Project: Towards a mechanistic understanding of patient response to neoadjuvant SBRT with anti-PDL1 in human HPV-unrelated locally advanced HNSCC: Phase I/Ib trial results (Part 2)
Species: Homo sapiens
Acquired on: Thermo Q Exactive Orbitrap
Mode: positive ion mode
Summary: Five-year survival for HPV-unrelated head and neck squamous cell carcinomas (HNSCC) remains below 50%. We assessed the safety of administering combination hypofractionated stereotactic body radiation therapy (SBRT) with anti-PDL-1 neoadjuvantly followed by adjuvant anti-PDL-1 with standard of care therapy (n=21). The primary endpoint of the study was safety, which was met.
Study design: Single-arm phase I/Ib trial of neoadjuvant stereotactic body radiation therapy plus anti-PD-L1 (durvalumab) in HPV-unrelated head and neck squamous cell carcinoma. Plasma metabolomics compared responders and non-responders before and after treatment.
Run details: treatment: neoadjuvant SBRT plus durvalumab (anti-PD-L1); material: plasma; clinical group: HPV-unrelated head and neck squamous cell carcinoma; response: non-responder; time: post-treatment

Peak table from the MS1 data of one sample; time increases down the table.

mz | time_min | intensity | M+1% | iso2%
383.982 | 4.16 | 5.4e4 | - | -
209.003 | 4.16 | 3.6e4 | - | -
305.017 | 4.16 | 3.1e4 | - | -
191.956 | 4.17 | 9.0e4 | - | -
191.962 | 4.17 | 4.0e4 | - | -
359.007 | 4.17 | 3.2e4 | - | -
212.021 | 4.17 | 2.9e4 | - | -
132.035 | 4.18 | 1.6e5 | - | -
355.011 | 4.18 | 7.9e4 | - | -
175.492 | 4.18 | 3.1e4 | - | -
236.956 | 4.18 | 4.0e4 | - | -
124.041 | 4.18 | 3.7e4 | - | -
378.041 | 4.18 | 3.7e4 | - | -
214.003 | 4.19 | 9.7e4 | - | -
153.127 | 4.19 | 3.1e4 | - | -
84.057 | 4.19 | 1.8e5 | - | -
189.997 | 4.19 | 1.3e5 | - | -
204.967 | 4.19 | 9.2e4 | - | -
310.021 | 4.19 | 4.3e4 | - | -
81.053 | 4.19 | 3.9e4 | - | -
334.911 | 4.19 | 3.7e4 | - | -
70.958 | 4.19 | 3.1e4 | - | -
311.855 | 4.20 | 3.9e4 | - | -
224.039 | 4.20 | 3.2e4 | - | -
191.982 | 4.21 | 4.4e4 | - | -
333.914 | 4.21 | 3.9e4 | - | -
280.931 | 4.21 | 2.9e4 | - | -
178.009 | 4.22 | 2.8e4 | - | -
70.013 | 4.23 | 3.8e4 | - | -
252.174 | 4.23 | 2.9e4 | - | -
112.988 | 4.23 | 2.6e4 | - | -
112.519 | 4.24 | 2.1e5 | - | -
359.007 | 4.24 | 2.9e4 | - | -
105.963 | 4.24 | 2.5e4 | - | -
118.065 | 4.24 | 2.5e4 | - | -
191.001 | 4.26 | 3.1e4 | - | -
168.016 | 4.26 | 3.2e4 | - | -
222.016 | 4.26 | 3.2e4 | - | -
83.536 | 4.26 | 2.7e4 | - | -
280.932 | 4.26 | 2.4e4 | - | -
136.022 | 4.27 | 2.9e4 | - | -
112.519 | 4.28 | 1.4e5 | - | -
90.008 | 4.28 | 6.0e4 | - | -
212.012 | 4.28 | 3.8e4 | - | -
184.933 | 4.28 | 3.1e4 | - | -
310.021 | 4.28 | 3.1e4 | - | -
297.861 | 4.28 | 3.0e4 | - | -
125.096 | 4.29 | 2.8e4 | - | -
285.867 | 4.30 | 2.9e4 | - | -
289.889 | 4.31 | 3.7e4 | - | -
237.954 | 4.31 | 3.6e4 | - | -
305.017 | 4.31 | 3.4e4 | - | -
113.107 | 4.31 | 3.2e4 | - | -
212.003 | 4.31 | 3.2e4 | - | -
333.914 | 4.31 | 2.8e4 | - | -
221.994 | 4.31 | 3.1e4 | - | -
354.011 | 4.32 | 1.3e5 | - | -
356.009 | 4.32 | 6.8e4 | - | -
389.988 | 4.32 | 4.0e4 | - | -
153.033 | 4.32 | 3.5e4 | - | -
203.994 | 4.32 | 3.5e4 | - | -
99.080 | 4.32 | 3.3e4 | - | -
191.962 | 4.32 | 2.9e4 | - | -
157.086 | 4.32 | 2.5e4 | - | -
112.520 | 4.33 | 1.4e5 | - | -
101.011 | 4.33 | 3.3e4 | - | -
142.097 | 4.33 | 3.0e4 | - | -
129.055 | 4.33 | 3.0e4 | - | -
90.008 | 4.33 | 4.4e4 | - | -
118.028 | 4.34 | 2.7e4 | - | -
83.037 | 4.36 | 2.2e4 | - | -
143.070 | 4.36 | 2.4e4 | - | -
342.015 | 4.37 | 2.7e4 | - | -
83.536 | 4.37 | 2.8e4 | - | -
159.986 | 4.37 | 2.0e4 | - | -
118.065 | 4.38 | 2.6e4 | - | -
138.980 | 4.39 | 2.4e4 | - | -
112.076 | 4.39 | 2.3e4 | - | -
117.102 | 4.40 | 2.6e4 | - | -
91.028 | 4.40 | 2.6e4 | - | -
110.522 | 4.41 | 3.4e5 | - | -
99.092 | 4.41 | 3.4e4 | - | -
83.085 | 4.41 | 2.0e4 | - | -
194.117 | 4.42 | 2.5e4 | - | -
159.006 | 4.42 | 2.4e4 | - | -
101.012 | 4.44 | 3.6e4 | - | -
110.522 | 4.44 | 2.8e5 | - | -
112.520 | 4.44 | 8.7e4 | - | -
237.954 | 4.44 | 2.7e4 | - | -
320.887 | 4.44 | 2.4e4 | - | -
135.117 | 4.44 | 2.1e4 | - | -
207.985 | 4.44 | 2.0e4 | - | -
187.960 | 4.45 | 2.3e4 | - | -
181.122 | 4.45 | 2.2e4 | - | -
193.999 | 4.45 | 2.5e4 | - | -
125.060 | 4.45 | 2.2e4 | - | -
124.978 | 4.45 | 2.1e4 | - | -
297.860 | 4.46 | 2.1e4 | - | -
69.993 | 4.46 | 2.1e4 | - | -
187.984 | 4.47 | 3.0e4 | - | -
113.107 | 4.47 | 2.9e4 | - | -
237.020 | 4.47 | 2.8e4 | - | -
203.994 | 4.47 | 2.6e4 | - | -
145.980 | 4.47 | 2.4e4 | - | -
297.897 | 4.47 | 2.1e4 | - | -
83.037 | 4.47 | 2.1e4 | - | -
142.097 | 4.47 | 2.9e4 | - | -
116.082 | 4.47 | 2.8e4 | - | -
110.009 | 4.47 | 2.3e4 | - | -
126.055 | 4.47 | 2.2e4 | - | -
115.095 | 4.47 | 1.9e4 | - | -
94.546 | 4.48 | 2.4e4 | - | -
342.015 | 4.50 | 2.8e4 | - | -
211.131 | 4.50 | 2.1e4 | - | -
84.960 | 4.50 | 1.9e4 | - | -
181.122 | 4.51 | 2.5e4 | - | -
101.011 | 4.52 | 3.1e4 | - | -
135.117 | 4.52 | 2.0e4 | - | -
252.174 | 4.52 | 2.0e4 | - | -
101.011 | 4.54 | 3.2e4 | - | -
128.971 | 4.54 | 2.4e4 | - | -
221.994 | 4.54 | 1.8e4 | - | -
173.117 | 4.54 | 1.7e4 | - | -
225.986 | 4.54 | 2.6e4 | - | -
330.915 | 4.54 | 2.3e4 | - | -
297.897 | 4.54 | 2.3e4 | - | -
310.021 | 4.54 | 2.2e4 | - | -
70.013 | 4.54 | 2.1e4 | - | -
116.082 | 4.54 | 2.1e4 | - | -
177.087 | 4.54 | 2.1e4 | - | -
287.980 | 4.54 | 2.0e4 | - | -
116.524 | 4.55 | 2.5e4 | - | -
281.922 | 4.55 | 2.0e4 | - | -
105.091 | 4.55 | 1.9e4 | - | -
290.886 | 4.55 | 2.7e4 | - | -
99.092 | 4.55 | 2.0e4 | - | -
247.943 | 4.55 | 1.8e4 | - | -
107.019 | 4.56 | 1.8e4 | - | -
109.022 | 4.57 | 1.1e5 | - | -
132.035 | 4.57 | 2.5e4 | - | -
106.050 | 4.58 | 1.9e4 | - | -
305.017 | 4.59 | 1.5e4 | - | -
237.221 | 4.59 | 2.2e4 | - | -
155.070 | 4.59 | 1.9e4 | - | -
83.536 | 4.60 | 2.4e4 | - | -
252.174 | 4.60 | 1.8e4 | - | -
165.091 | 4.60 | 1.7e4 | - | -
84.960 | 4.61 | 2.3e4 | - | -
112.076 | 4.61 | 2.2e4 | - | -
101.011 | 4.62 | 3.5e4 | - | -
166.980 | 4.62 | 2.6e4 | - | -
207.985 | 4.62 | 2.1e4 | - | -
173.956 | 4.62 | 2.0e4 | - | -
163.940 | 4.62 | 1.9e4 | - | -
221.994 | 4.62 | 1.8e4 | - | -
137.133 | 4.62 | 1.8e4 | - | -
112.520 | 4.63 | 5.2e4 | - | -
183.985 | 4.63 | 2.5e4 | - | -
195.138 | 4.63 | 2.2e4 | - | -
342.014 | 4.63 | 2.2e4 | - | -
116.082 | 4.63 | 2.1e4 | - | -
156.077 | 4.63 | 1.7e4 | - | -
107.950 | 4.64 | 2.2e4 | - | -
177.087 | 4.64 | 2.1e4 | - | -
211.131 | 4.64 | 2.0e4 | - | -
129.091 | 4.64 | 1.8e4 | - | -
109.022 | 4.64 | 7.7e4 | - | -
101.012 | 4.66 | 3.0e4 | - | -
298.894 | 4.66 | 1.8e4 | - | -
91.028 | 4.66 | 2.0e4 | - | -
173.081 | 4.68 | 2.4e4 | - | -
110.009 | 4.68 | 2.4e4 | - | -
83.038 | 4.68 | 1.8e4 | - | -
100.024 | 4.68 | 1.7e4 | - | -
281.922 | 4.70 | 2.1e4 | - | -
199.975 | 4.70 | 1.7e4 | - | -
101.096 | 4.70 | 2.5e4 | - | -
153.936 | 4.70 | 2.4e4 | - | -
325.220 | 4.70 | 2.1e4 | - | -
197.117 | 4.70 | 1.7e4 | - | -
118.943 | 4.70 | 1.7e4 | - | -
143.082 | 4.70 | 1.7e4 | - | -
307.889 | 4.71 | 2.2e4 | - | -
110.522 | 4.72 | 1.0e5 | - | -
149.096 | 4.72 | 1.7e4 | - | -
173.117 | 4.72 | 2.0e4 | - | -
237.221 | 4.72 | 1.9e4 | - | -
139.039 | 4.73 | 2.3e4 | - | -
83.536 | 4.74 | 2.3e4 | - | -
111.080 | 4.74 | 2.1e4 | - | -
271.226 | 4.74 | 1.7e4 | - | -
193.158 | 4.74 | 1.8e4 | - | -
306.891 | 4.75 | 2.1e4 | - | -
191.992 | 4.75 | 2.1e4 | - | -
105.091 | 4.75 | 1.6e4 | - | -
199.998 | 4.76 | 2.7e4 | - | -
118.978 | 4.76 | 2.4e4 | - | -
298.894 | 4.76 | 2.2e4 | - | -
145.980 | 4.76 | 2.2e4 | - | -
142.097 | 4.76 | 2.1e4 | - | -
117.980 | 4.76 | 2.0e4 | - | -
110.522 | 4.76 | 9.2e4 | - | -
203.994 | 4.76 | 2.3e4 | - | -
294.862 | 4.76 | 2.1e4 | - | -
167.070 | 4.80 | 1.9e4 | - | -
110.522 | 4.80 | 9.2e4 | - | -
101.011 | 4.80 | 2.8e4 | - | -
83.038 | 4.80 | 2.1e4 | - | -
107.086 | 4.80 | 1.6e4 | - | -
182.022 | 4.80 | 1.6e4 | - | -
106.050 | 4.81 | 1.5e4 | - | -
116.082 | 4.82 | 2.1e4 | - | -
84.960 | 4.82 | 2.5e4 | - | -
190.050 | 4.82 | 1.9e4 | - | -
163.940 | 4.82 | 1.9e4 | - | -
105.091 | 4.82 | 1.7e4 | - | -
112.520 | 4.83 | 5.3e4 | - | -
270.899 | 4.83 | 2.1e4 | - | -
198.978 | 4.83 | 1.8e4 | - | -
209.028 | 4.83 | 1.7e4 | - | -
237.221 | 4.85 | 1.6e4 | - | -
129.054 | 4.87 | 2.6e4 | - | -
294.862 | 4.87 | 1.8e4 | - | -
225.986 | 4.87 | 1.8e4 | - | -
197.153 | 4.87 | 2.7e4 | - | -
144.961 | 4.87 | 2.4e4 | - | -
76.076 | 4.87 | 1.9e4 | - | -
135.102 | 4.87 | 1.7e4 | - | -
112.520 | 4.88 | 6.2e4 | - | -
102.536 | 4.88 | 2.3e4 | - | -
165.091 | 4.88 | 2.0e4 | - | -
193.034 | 4.88 | 1.7e4 | - | -
94.545 | 4.89 | 2.7e4 | - | -
126.055 | 4.89 | 2.4e4 | - | -
99.092 | 4.90 | 2.5e4 | - | -
83.037 | 4.90 | 1.9e4 | - | -
115.095 | 4.90 | 1.7e4 | - | -
297.897 | 4.91 | 2.2e4 | - | -
298.894 | 4.91 | 2.3e4 | - | -
124.978 | 4.91 | 2.1e4 | - | -
199.998 | 4.91 | 2.1e4 | - | -
159.945 | 4.91 | 2.0e4 | - | -
100.024 | 4.92 | 2.0e4 | - | -
209.028 | 4.93 | 2.2e4 | - | -
203.994 | 4.93 | 2.2e4 | - | -
83.536 | 4.93 | 2.2e4 | - | -
250.147 | 4.93 | 2.0e4 | - | -
270.899 | 4.93 | 1.9e4 | - | -
209.153 | 4.94 | 2.0e4 | - | -
99.014 | 4.94 | 8.8e4 | - | -
153.936 | 4.94 | 2.6e4 | - | -
161.128 | 4.94 | 2.3e4 | - | -
236.957 | 4.94 | 1.8e4 | - | -
95.044 | 4.96 | 2.4e4 | - | -
136.022 | 4.96 | 2.0e4 | - | -
149.988 | 4.96 | 2.1e4 | - | -
137.133 | 4.96 | 1.9e4 | - | -
173.117 | 4.96 | 1.9e4 | - | -
183.138 | 4.96 | 1.7e4 | - | -
117.980 | 4.97 | 1.7e4 | - | -
